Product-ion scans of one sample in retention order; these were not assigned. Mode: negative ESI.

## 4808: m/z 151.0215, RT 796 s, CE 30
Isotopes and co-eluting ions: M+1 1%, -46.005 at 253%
[64.0596,4]  [90.0778,4]  [103.0166,4]  [104.0196,17]  [105.0158,100]
[115.9478,5]  [130.0167,8]  [131.0121,26]

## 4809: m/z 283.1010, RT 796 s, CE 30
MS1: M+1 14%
[68.9942,2]  [142.8630,1]  [159.9520,1]  [179.0109,2]  [198.9984,2]
[213.1464,1]  [214.9912,2]  [216.9901,5]  [219.1376,2]  [223.0002,3]
[242.9876,4]  [254.9864,2]  [262.9907,2]  [283.0999,100]

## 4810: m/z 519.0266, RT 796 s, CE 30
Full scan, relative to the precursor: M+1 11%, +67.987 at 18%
[72.9532,8]  [171.2214,8]  [172.8630,8]  [268.7720,8]  [314.9881,38]
[328.9814,17]  [334.9935,100]  [335.9965,10]  [354.9969,72]  [375.0031,22]

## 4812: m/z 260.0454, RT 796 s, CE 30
[128.0233,5]  [129.0198,60]  [130.0166,100]  [131.0123,29]  [216.0382,11]
[217.0357,26]  [218.0306,9]  [242.0349,6]  [243.0306,12]  [260.0456,8]

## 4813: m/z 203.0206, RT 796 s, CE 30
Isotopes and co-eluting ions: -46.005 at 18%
[129.0198,8]  [130.0166,19]  [157.0152,34]  [158.0108,100]  [174.0246,2]
[182.9849,3]

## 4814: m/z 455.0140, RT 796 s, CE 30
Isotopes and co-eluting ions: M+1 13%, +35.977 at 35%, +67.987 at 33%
[55.0070,7]  [76.0226,7]  [126.1684,7]  [281.0016,10]  [290.9859,99]
[304.9844,8]  [310.9924,100]  [326.9869,10]  [328.9814,8]  [330.9995,69]
[334.9940,10]  [351.0035,8]  [354.9854,9]  [374.9824,11]  [394.9998,9]
[414.9914,10]

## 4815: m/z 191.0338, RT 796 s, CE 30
[58.9932,15]  [87.9238,5]  [102.9472,100]  [103.9190,3]  [105.0158,7]
[111.0075,5]  [129.0198,3]  [130.0155,13]  [131.0123,4]  [133.0105,3]
[142.9910,3]  [145.0102,3]  [146.9373,30]  [170.9858,10]  [174.0243,2]

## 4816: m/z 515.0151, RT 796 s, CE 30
[94.9938,24]  [264.9883,22]  [291.0056,36]  [311.0134,87]  [322.9915,52]
[331.0170,75]  [350.9910,100]  [370.9923,98]  [390.9877,25]

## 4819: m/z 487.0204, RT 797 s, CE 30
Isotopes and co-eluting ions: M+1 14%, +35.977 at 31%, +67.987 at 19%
[72.9520,6]  [97.0245,6]  [121.9336,6]  [246.7749,7]  [302.9878,47]
[306.0735,7]  [315.9778,7]  [316.9817,13]  [322.9913,100]  [341.9870,6]
[342.9967,61]  [363.0042,22]  [366.9788,8]  [386.9855,13]  [400.6595,7]

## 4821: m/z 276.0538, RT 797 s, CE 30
[129.0195,7]  [130.0165,71]  [131.0121,100]  [143.0348,4]  [144.0312,31]
[145.0282,41]  [192.9894,6]  [231.0512,6]  [232.0470,26]  [233.0425,16]
[236.9968,2]  [244.0293,4]  [245.0230,2]  [254.9864,3]  [258.0457,8]
[259.0390,4]  [276.0547,9]

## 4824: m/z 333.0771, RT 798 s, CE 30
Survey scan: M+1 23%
[213.0549,3]  [244.9830,2]  [272.9963,3]  [288.0343,4]  [289.0894,100]
[290.0900,12]  [292.9838,4]  [312.9893,2]  [314.0328,5]  [315.0270,7]
[333.0774,25]

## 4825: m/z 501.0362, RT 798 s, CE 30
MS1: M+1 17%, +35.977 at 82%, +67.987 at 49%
[72.9508,11]  [103.8517,10]  [162.0192,27]  [290.9867,36]  [296.9961,48]
[317.0029,100]  [328.9814,18]  [337.0097,69]  [340.9874,13]  [342.9428,11]
[354.1558,12]  [356.9793,53]  [360.9921,19]  [375.9969,14]  [376.9878,26]

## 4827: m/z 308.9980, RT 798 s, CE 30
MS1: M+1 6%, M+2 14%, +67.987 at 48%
[52.9634,4]  [59.9347,5]  [82.9261,5]  [131.0123,10]  [155.8959,5]
[192.9873,7]  [204.9880,100]  [205.9911,6]  [219.0268,11]  [224.9944,34]
[228.9901,8]  [240.9882,9]  [242.9876,20]  [248.9773,20]  [260.9956,6]
[267.9880,10]  [268.9853,23]  [288.9914,22]  [308.9995,14]

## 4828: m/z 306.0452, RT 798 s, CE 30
[69.8959,11]  [130.0154,15]  [131.0123,23]  [170.9857,3]  [173.0272,13]
[174.0243,91]  [175.0193,100]  [214.9942,2]  [216.9904,5]  [218.0310,5]
[219.0268,3]  [240.9882,3]  [243.0308,6]  [244.0256,11]  [244.9826,9]
[246.9993,5]  [261.0396,5]  [262.0388,19]  [263.0352,8]  [264.1596,6]
[264.9906,8]  [265.9935,2]  [266.9870,24]  [284.9978,5]  [287.0394,25]
[288.0337,72]  [289.0327,26]  [306.0481,3]

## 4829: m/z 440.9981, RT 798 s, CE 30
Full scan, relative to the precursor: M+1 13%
[81.9809,5]  [110.0464,5]  [250.0652,7]  [266.9879,18]  [314.9841,9]
[316.9809,100]  [336.9904,31]  [340.9874,9]  [360.9921,7]  [376.1837,6]
[380.9977,8]  [400.9868,10]

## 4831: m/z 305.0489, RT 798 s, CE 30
[130.0168,16]  [131.0124,16]  [145.0284,2]  [154.9915,3]  [164.8410,2]
[173.0267,40]  [174.0241,100]  [175.0193,50]  [181.0084,5]  [201.0132,4]
[216.9904,8]  [218.0310,4]  [219.0053,3]  [220.9830,7]  [243.0308,7]
[244.0281,10]  [244.9820,19]  [261.0432,11]  [262.0384,17]  [264.9914,26]
[284.9975,20]  [286.0398,12]  [287.0389,53]  [288.0337,42]

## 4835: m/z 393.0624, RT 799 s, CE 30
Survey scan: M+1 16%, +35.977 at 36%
[54.9834,4]  [68.9942,4]  [93.0330,7]  [112.9848,7]  [118.9906,4]
[144.9904,16]  [185.0595,57]  [229.0493,5]  [259.0746,15]  [261.0916,100]
[262.0949,9]  [266.9838,8]  [267.9921,4]  [268.9853,5]  [272.7356,4]
[288.9914,6]  [292.9838,7]  [305.0793,19]  [306.9796,4]  [312.8476,4]
[312.9893,10]  [332.9966,14]  [349.0708,30]  [352.9820,22]  [372.9930,11]

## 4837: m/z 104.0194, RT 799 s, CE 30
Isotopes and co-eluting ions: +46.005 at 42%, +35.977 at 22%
[58.8931,92]  [75.4363,91]  [95.1151,100]

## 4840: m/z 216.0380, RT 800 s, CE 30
[85.0125,2]  [86.0085,11]  [87.0051,4]  [92.9683,1]  [130.0166,2]
[133.0090,2]  [143.0348,1]  [152.9959,1]  [166.9917,1]  [171.0308,6]
[194.9862,2]  [197.0032,3]  [199.0223,5]  [216.0385,100]

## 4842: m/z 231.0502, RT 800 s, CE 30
[86.0085,6]  [87.0051,6]  [99.9243,4]  [100.0248,3]  [101.0209,4]
[115.9193,3]  [131.0123,2]  [144.9225,2]  [156.0289,2]  [168.1458,13]
[171.0048,2]  [172.0681,1]  [182.9855,3]  [190.9915,6]  [200.0194,2]
[210.9992,9]  [212.1376,42]  [213.1375,6]  [214.0376,2]  [231.0515,100]

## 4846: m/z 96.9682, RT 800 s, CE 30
[78.9574,100]  [79.9556,5]

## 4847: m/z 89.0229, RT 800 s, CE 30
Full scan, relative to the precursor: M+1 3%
[60.3172,5]  [64.3069,6]  [67.0392,7]  [71.6943,12]  [89.0231,100]

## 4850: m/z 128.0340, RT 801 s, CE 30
[54.8923,44]  [64.0952,45]  [71.9859,81]  [92.8800,40]  [122.0537,41]
[128.0344,100]

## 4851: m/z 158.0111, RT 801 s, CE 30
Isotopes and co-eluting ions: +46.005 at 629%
[86.9921,3]  [92.9947,3]  [95.0105,2]  [97.0644,3]  [102.9878,6]
[111.0618,3]  [113.0589,5]  [114.9874,9]  [129.0198,5]  [130.0165,90]
[131.0122,100]  [138.9993,2]  [148.0279,3]  [158.0105,21]

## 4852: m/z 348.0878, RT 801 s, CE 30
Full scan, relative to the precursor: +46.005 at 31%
[55.9159,13]  [70.0054,12]  [134.0702,13]  [216.0385,18]  [217.0354,74]
[218.0312,84]  [240.9882,27]  [261.0957,19]  [268.9853,42]  [278.9842,15]
[287.0395,23]  [288.9916,64]  [303.0487,15]  [304.0972,39]  [305.0804,21]
[306.9796,35]  [307.9871,16]  [308.9995,54]  [312.0408,14]  [313.0366,19]
[324.6607,15]  [326.9869,15]  [328.9870,82]  [331.0455,19]  [348.0892,100]

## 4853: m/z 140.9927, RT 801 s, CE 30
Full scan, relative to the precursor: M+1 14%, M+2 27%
[66.3367,54]  [66.8869,48]  [70.4481,100]  [75.9604,51]  [112.6280,52]
[114.1893,52]  [116.6245,48]

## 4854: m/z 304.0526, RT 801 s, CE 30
[129.0198,10]  [130.0152,15]  [131.0123,9]  [154.9915,8]  [172.0296,11]
[173.0272,85]  [174.0223,100]  [175.0193,15]  [181.0084,6]  [198.9984,5]
[216.9907,17]  [219.0053,6]  [220.9830,9]  [222.9970,5]  [224.9971,4]
[243.0308,11]  [244.0293,6]  [244.9826,26]  [254.9864,7]  [258.0414,5]
[260.0464,10]  [261.0400,20]  [262.0386,6]  [264.9876,41]  [282.9824,17]
[284.9978,17]  [286.0410,51]  [287.0398,73]

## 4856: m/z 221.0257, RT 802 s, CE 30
[50.9005,2]  [58.9931,2]  [64.9316,2]  [88.0075,3]  [89.0034,22]
[92.9947,4]  [113.0008,4]  [125.1463,2]  [130.0152,6]  [131.0124,20]
[137.0004,4]  [145.0284,9]  [154.9916,12]  [174.0241,34]  [175.0191,100]
[176.0188,15]  [185.8742,7]  [191.0140,6]  [200.9969,7]  [202.0198,3]
[203.0148,4]  [221.0266,34]

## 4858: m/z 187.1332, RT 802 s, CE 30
[59.0125,100]  [65.8921,3]  [92.9938,3]  [99.9243,4]  [104.8629,3]
[116.9945,4]  [119.0103,3]  [123.0057,4]  [125.0959,9]  [126.9734,3]
[141.8673,4]  [158.9874,6]  [166.9917,9]  [187.1332,26]

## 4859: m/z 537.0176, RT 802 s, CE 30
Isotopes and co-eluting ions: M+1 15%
[215.1677,11]  [302.9837,15]  [350.9848,13]  [352.9832,100]  [372.9923,57]
[392.9899,27]  [394.9700,13]

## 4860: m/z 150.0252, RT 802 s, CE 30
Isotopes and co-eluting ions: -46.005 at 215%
[68.8916,6]  [72.9514,5]  [92.8893,5]  [104.0195,55]  [105.0158,100]
[130.0154,32]  [131.0124,40]

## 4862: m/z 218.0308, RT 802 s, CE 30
[70.8859,1]  [86.0083,2]  [87.0050,6]  [130.0166,1]  [144.0314,1]
[145.0284,1]  [172.0274,4]  [173.0243,5]  [199.0223,1]  [200.0192,2]
[201.0159,1]  [218.0310,100]

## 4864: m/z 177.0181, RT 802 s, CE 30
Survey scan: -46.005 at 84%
[69.9504,39]  [88.9309,9]  [92.9945,100]  [113.0007,98]  [115.0190,11]
[130.0167,12]  [131.0137,47]  [132.0119,76]  [146.9609,15]  [147.9630,14]
[177.0172,40]

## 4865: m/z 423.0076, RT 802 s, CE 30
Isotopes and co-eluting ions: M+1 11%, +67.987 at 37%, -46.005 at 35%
[70.0087,28]  [84.9144,6]  [112.9848,6]  [248.9960,14]  [266.9879,9]
[278.9838,78]  [298.9914,100]  [302.9837,14]  [316.9817,8]  [318.9986,26]
[322.9750,9]  [342.9850,24]  [356.0854,7]  [362.9910,25]  [382.9875,22]

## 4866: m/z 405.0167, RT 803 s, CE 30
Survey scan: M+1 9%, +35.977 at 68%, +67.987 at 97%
[93.0432,8]  [240.9882,29]  [248.9960,11]  [254.9865,36]  [260.9951,99]
[266.9879,10]  [270.9797,13]  [278.9842,25]  [281.0011,100]  [301.0124,14]
[304.9895,37]  [316.9871,14]  [324.9883,21]  [344.9819,26]  [364.9865,39]
[384.9930,28]

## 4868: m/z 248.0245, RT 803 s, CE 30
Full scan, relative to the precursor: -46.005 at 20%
[68.9942,4]  [102.0036,4]  [102.9997,14]  [112.9837,5]  [115.0190,6]
[117.0161,6]  [118.9795,8]  [130.0164,18]  [131.0122,23]  [156.0123,4]
[164.9957,6]  [173.0269,15]  [174.0241,88]  [175.0190,59]  [176.9971,6]
[178.9904,7]  [201.0213,17]  [202.0195,100]  [203.0145,62]  [206.9874,6]
[217.0325,26]  [218.0307,81]  [219.0264,57]  [220.0295,17]  [221.0266,12]
[226.9918,14]  [228.9901,29]  [231.0515,7]

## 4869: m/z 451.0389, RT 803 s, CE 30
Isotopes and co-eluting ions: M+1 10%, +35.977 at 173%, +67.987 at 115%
[94.9929,18]  [112.9837,17]  [160.9351,17]  [246.9993,33]  [260.9956,18]
[267.0045,57]  [278.9886,38]  [287.0122,100]  [291.1516,18]  [298.9917,25]
[306.9796,78]  [310.9926,20]  [326.9856,80]  [330.9998,24]  [346.9962,20]
[350.9848,16]  [390.9877,49]  [410.9951,26]

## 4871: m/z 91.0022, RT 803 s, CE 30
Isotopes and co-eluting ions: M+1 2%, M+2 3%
[57.1966,99]  [64.1541,100]  [72.9508,100]

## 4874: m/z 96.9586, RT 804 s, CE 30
[70.1250,7]  [78.9574,75]  [79.9556,4]  [96.9584,100]

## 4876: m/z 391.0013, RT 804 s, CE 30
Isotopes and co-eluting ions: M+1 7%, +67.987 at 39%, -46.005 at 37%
[70.9493,13]  [73.9919,5]  [75.9240,5]  [161.0339,5]  [244.9830,6]
[262.1191,6]  [264.9883,10]  [266.9870,100]  [267.9880,8]  [286.9921,59]
[290.9867,8]  [302.9837,7]  [304.9844,9]  [307.0000,6]  [310.8730,6]
[310.9926,7]  [330.9766,24]  [350.9848,11]  [370.9923,7]  [372.0519,6]

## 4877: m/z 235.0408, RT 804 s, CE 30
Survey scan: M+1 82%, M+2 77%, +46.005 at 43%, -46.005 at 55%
[61.8928,4]  [89.0042,8]  [102.0036,14]  [102.9998,100]  [104.0196,10]
[105.0158,10]  [131.0123,11]  [150.9999,6]  [158.0108,8]  [159.0086,20]
[170.9857,5]  [174.0221,15]  [175.0193,6]  [188.0394,17]  [189.0362,34]
[191.0140,8]  [194.9862,18]  [197.9745,5]  [214.9940,38]  [216.0385,6]
[217.0331,43]  [218.0312,53]

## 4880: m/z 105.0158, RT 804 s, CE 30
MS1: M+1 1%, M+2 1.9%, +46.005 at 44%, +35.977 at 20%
[55.4101,21]  [56.9737,20]  [61.3518,23]  [69.9050,100]  [85.1785,21]
[92.4476,23]  [97.7153,46]

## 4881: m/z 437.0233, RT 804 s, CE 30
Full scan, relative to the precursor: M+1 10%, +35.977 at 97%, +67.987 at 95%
[96.8588,12]  [223.0002,14]  [232.0475,14]  [252.9900,15]  [266.9879,57]
[272.9966,100]  [290.9867,27]  [293.0035,94]  [296.9767,14]  [313.0103,54]
[316.9871,36]  [332.9792,38]  [336.9918,21]  [356.9793,36]  [358.4103,14]
[376.9878,45]

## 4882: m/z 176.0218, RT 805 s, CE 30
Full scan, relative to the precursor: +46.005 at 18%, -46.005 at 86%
[72.9520,2]  [80.8742,2]  [92.9946,15]  [113.0009,15]  [118.9648,11]
[130.0166,7]  [131.0137,7]  [133.0076,3]  [146.0091,3]  [146.9594,100]
[147.9630,6]  [154.9915,4]  [160.9758,8]  [176.0206,4]

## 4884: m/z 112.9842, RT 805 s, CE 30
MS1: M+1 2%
[68.9943,100]  [112.9837,4]

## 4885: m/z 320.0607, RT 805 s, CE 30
[130.0166,29]  [131.0123,21]  [141.0629,15]  [174.0241,78]  [175.0191,100]
[188.0394,40]  [189.0363,34]  [214.9942,19]  [216.9874,20]  [232.9823,28]
[238.9923,24]  [240.9882,21]  [244.0257,16]  [245.0230,20]  [252.9900,15]
[254.9864,46]  [258.9995,23]  [260.9956,34]  [276.0549,22]  [278.9857,58]
[279.9902,16]  [281.0016,34]  [288.0338,26]  [289.0333,15]  [298.9917,34]
[300.9926,38]  [302.0495,69]  [303.0487,26]

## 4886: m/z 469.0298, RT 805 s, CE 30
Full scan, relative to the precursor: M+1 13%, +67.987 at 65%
[72.9538,7]  [121.9476,8]  [264.9883,14]  [278.9886,24]  [283.0005,10]
[284.9980,50]  [298.9917,13]  [305.0050,100]  [316.9817,16]  [325.0109,64]
[326.1250,7]  [344.9758,32]  [348.9912,14]  [364.9865,14]  [388.9934,20]

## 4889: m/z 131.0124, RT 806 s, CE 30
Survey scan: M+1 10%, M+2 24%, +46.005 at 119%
[50.8303,35]  [53.2181,35]  [70.3696,100]  [103.1337,35]  [126.6794,41]

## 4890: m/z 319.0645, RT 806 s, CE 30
[130.0152,19]  [131.0123,17]  [173.0270,38]  [174.0242,62]  [175.0193,38]
[182.9855,18]  [187.0431,18]  [188.0394,48]  [189.0363,19]  [194.9862,15]
[204.9881,11]  [214.9942,28]  [231.0049,19]  [232.9815,40]  [234.9989,19]
[238.9923,41]  [244.0257,13]  [252.9900,14]  [254.9864,26]  [258.9995,36]
[270.9797,14]  [278.9818,100]  [287.0395,16]  [288.0338,11]  [290.9867,13]
[298.9923,76]  [301.0518,44]  [302.0504,34]

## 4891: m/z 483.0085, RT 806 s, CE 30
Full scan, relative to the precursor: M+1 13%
[154.9494,17]  [272.9964,39]  [279.0063,54]  [290.9867,45]  [294.0139,15]
[299.0115,100]  [300.9877,20]  [310.9926,23]  [318.9824,100]  [338.9895,93]
[358.9902,41]  [363.0107,28]  [378.9883,22]  [383.0942,19]

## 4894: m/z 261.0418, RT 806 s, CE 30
[129.0198,26]  [130.0167,100]  [131.0123,66]  [216.0387,3]  [217.0331,18]
[218.0311,27]  [219.0260,3]  [242.0346,2]  [243.0310,9]  [244.0259,9]
[261.0396,9]

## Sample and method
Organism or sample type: Homo sapiens
Mass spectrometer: Agilent 6545 QTOF
Strain: MDA-MB-231
Genotype: KDM2B knockdown (shKDM2B)
Extract: 80% methanol
Material: breast cancer cells
Sample: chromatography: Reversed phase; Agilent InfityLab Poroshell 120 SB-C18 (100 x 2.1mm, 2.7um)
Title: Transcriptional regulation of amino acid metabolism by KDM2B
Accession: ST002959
